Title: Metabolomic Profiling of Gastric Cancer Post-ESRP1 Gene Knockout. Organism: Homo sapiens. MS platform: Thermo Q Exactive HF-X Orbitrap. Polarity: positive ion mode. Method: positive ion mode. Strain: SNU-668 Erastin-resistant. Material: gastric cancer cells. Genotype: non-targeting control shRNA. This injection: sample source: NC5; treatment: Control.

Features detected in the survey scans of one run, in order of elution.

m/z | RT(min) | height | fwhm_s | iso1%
98.9845 | 1.31 | 1.0e7 | 6 | -
118.0864 | 1.31 | 9.4e6 | 9 | -
102.0916 | 1.32 | 5.4e6 | 11 | -
125.1122 | 1.32 | 4.7e6 | 7 | -
189.1232 | 1.34 | 1.1e7 | 2 | 9
162.0582 | 1.34 | 1.0e7 | 2 | 7
348.0697 | 1.34 | 1.0e7 | 2 | 11
152.0566 | 1.34 | 9.9e6 | 2 | 6
218.1384 | 1.34 | 8.0e6 | 2 | 10
559.1501 | 1.34 | 4.2e6 | 2 | 21
265.0848 | 1.34 | 3.9e6 | 2 | -
284.0985 | 1.34 | 3.9e6 | 2 | -
364.0645 | 1.34 | 3.0e6 | 3 | -
138.0428 | 1.34 | 2.8e6 | 3 | -
575.1238 | 1.34 | 2.6e6 | 2 | 25
537.1676 | 1.34 | 2.5e6 | 2 | -
327.1656 | 1.34 | 2.4e6 | 2 | -
203.1388 | 1.34 | 2.3e6 | 2 | -
270.1443 | 1.34 | 2.1e6 | 3 | -
127.0503 | 1.34 | 2.1e6 | 4 | -
216.6171 | 1.34 | 1.9e6 | 3 | -
215.1389 | 1.34 | 1.9e6 | 2 | -
375.1866 | 1.34 | 1.3e6 | 3 | -
314.1705 | 1.34 | 1.3e6 | 2 | -
276.1550 | 1.34 | 1.2e6 | 2 | -
184.6181 | 1.34 | 1.2e6 | 2 | -
261.1440 | 1.34 | 1.2e6 | 2 | -
333.1761 | 1.34 | 1.2e6 | 3 | -
112.0508 | 1.34 | 1.1e6 | 2 | -
304.1498 | 1.34 | 1.1e6 | 3 | -
110.0351 | 1.34 | 1.1e6 | 2 | -
226.1546 | 1.34 | 1.1e6 | 2 | -
329.7150 | 1.34 | 1.0e6 | 2 | -
262.1644 | 1.34 | 9.6e5 | 2 | -
318.1653 | 1.34 | 9.3e5 | 3 | -
241.1542 | 1.34 | 9.3e5 | 3 | -
119.0353 | 1.34 | 9.2e5 | 3 | -
446.2730 | 1.34 | 8.3e5 | 2 | -
209.6363 | 1.34 | 8.3e5 | 2 | -
366.1322 | 1.34 | 7.8e5 | 3 | -
